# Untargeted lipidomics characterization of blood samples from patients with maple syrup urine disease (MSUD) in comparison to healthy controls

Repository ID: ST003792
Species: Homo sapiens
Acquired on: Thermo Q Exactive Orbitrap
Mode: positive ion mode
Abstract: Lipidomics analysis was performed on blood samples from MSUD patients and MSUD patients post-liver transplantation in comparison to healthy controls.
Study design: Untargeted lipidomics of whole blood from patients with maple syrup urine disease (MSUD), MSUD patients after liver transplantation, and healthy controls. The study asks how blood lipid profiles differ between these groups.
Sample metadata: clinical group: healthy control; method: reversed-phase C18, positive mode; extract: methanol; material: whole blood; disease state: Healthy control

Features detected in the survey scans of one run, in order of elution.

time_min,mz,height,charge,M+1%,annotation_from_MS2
3.11,831.6939,2.2e6,1,55,
3.11,974.7484,1.4e6,-,-,
3.11,1367.9128,1.4e6,-,-,
3.11,808.6201,1.3e6,1,41,
3.11,313.2733,9.3e5,-,-,
3.11,1384.9400,7.9e5,-,-,
3.11,662.5716,4.6e5,-,-,
3.13,638.5711,1.0e7,1,45,
3.13,620.5971,3.6e6,1,48,
3.13,758.6043,1.8e6,1,37,
3.13,339.2890,9.6e5,-,-,
3.13,758.2224,5.2e5,-,-,
3.13,902.7007,4.0e5,-,-,
3.16,815.6989,4.8e8,1,52,
3.16,841.7143,2.0e7,1,55,
3.16,646.6125,1.1e7,-,-,
3.16,837.6806,4.7e6,1,56,
3.16,873.7520,2.9e6,1,61,
3.16,878.6987,2.4e6,1,57,
3.16,853.6536,1.6e6,1,51,
3.16,784.6178,1.3e6,1,43,
3.16,844.6770,7.2e5,-,-,
3.16,203.9222,6.2e5,-,-,
3.16,834.6355,5.7e5,-,-,
3.16,897.6875,3.2e5,-,-,
3.18,698.2542,5.0e6,1,62,
3.18,593.5974,3.2e6,-,-,
3.18,634.6130,2.3e6,1,43,
3.18,854.6980,2.0e6,1,54,PC O-42:3; C50H96NO7P [M+H]+
3.18,810.6363,7.6e5,-,-,
3.18,663.5709,7.3e5,1,44,
3.18,870.6939,6.5e5,-,-,PC 42:2; C50H96NO8P [M+H]+
3.18,295.2264,3.1e5,-,-,
3.20,829.7150,1.9e7,1,54,
3.20,698.6075,8.4e6,1,49,
3.20,369.3514,3.4e6,1,32,
3.20,739.6343,3.0e6,1,53,
3.20,696.5920,1.1e6,1,53,
3.20,614.5718,8.3e5,-,-,DG 34:0; C37H72O5 [M+NH4]+
3.20,737.6191,6.0e5,1,49,
3.20,851.6970,4.6e5,-,-,
3.20,719.5370,3.9e5,-,-,
3.20,679.5650,3.3e5,-,-,
3.22,648.6286,8.4e7,1,47,
3.22,622.6133,2.8e7,1,44,Cer 40:1;O2; C40H79NO3 [M+H]+
3.22,630.6182,2.0e7,1,46,
3.22,706.6816,3.2e6,-,-,
3.22,670.6104,2.7e6,-,-,
3.22,735.7329,1.8e6,-,-,
3.22,264.2684,1.6e6,-,-,
3.22,804.6826,9.4e5,-,-,
3.22,749.7484,8.6e5,-,-,
3.22,786.6361,7.6e5,-,-,
3.22,768.6869,7.6e5,-,-,
3.22,904.7588,5.3e5,1,59,
3.22,721.7176,3.1e5,-,-,
3.24,857.7165,9.9e5,-,-,
3.24,846.6939,8.2e5,-,-,
3.24,906.7291,3.1e5,-,-,
3.26,843.7307,3.7e7,1,55,SM 44:1;O2; C49H99N2O6P [M+H]+
3.26,636.6288,7.5e6,1,45,Cer 41:1;O2; C41H81NO3 [M+H]+
3.26,772.2733,6.0e6,1,71,
3.26,666.6391,1.8e6,1,46,
3.26,668.6542,1.8e6,-,-,
3.26,775.2720,1.7e6,-,-,
3.26,906.7739,1.2e6,1,63,
3.26,872.7088,1.1e6,1,60,
3.26,865.7124,9.8e5,-,-,
3.26,656.5819,7.4e5,-,-,TG 36:0; C39H74O6 [M+NH4]+
3.26,898.7250,4.2e5,-,-,PC 44:2; C52H100NO8P [M+H]+
3.26,882.7267,3.4e5,-,-,
3.28,932.7897,4.5e5,1,69,
3.30,650.6440,6.0e7,1,47,Cer 42:1;O2; C42H83NO3 [M+H]+
3.30,633.6373,7.5e6,1,35,
3.30,676.6597,5.1e6,1,48,
3.30,383.3309,3.0e6,1,32,
3.30,708.6969,2.6e6,-,-,
3.30,672.6259,2.5e6,1,43,
3.30,737.7485,2.4e6,1,56,
3.30,139.1230,1.6e6,-,-,
3.30,751.7640,1.4e6,-,-,
3.30,658.6488,1.0e6,1,48,
3.30,203.1128,3.1e5,-,-,
3.32,369.3516,9.8e6,1,29,
3.32,367.3360,5.8e6,1,29,
3.32,664.6596,2.7e6,1,47,
3.32,647.5750,2.3e6,1,55,
3.32,874.7243,1.9e6,1,61,C50H100NO8P [M+H]+
3.32,682.6131,1.7e6,1,50,
3.32,478.3893,1.5e6,1,33,C29H52NO4+
3.32,858.7283,1.5e6,1,55,
3.32,900.7399,8.6e5,-,-,
3.32,654.6650,8.1e5,-,-,
3.32,687.5685,6.3e5,1,50,
3.32,646.6494,6.2e5,-,-,
3.32,699.5941,5.5e5,-,-,
3.32,664.6020,5.3e5,-,-,
3.32,279.2317,5.2e5,-,-,
3.32,723.6390,4.8e5,1,39,C47H83N2O3+
3.32,886.7502,3.9e5,1,41,
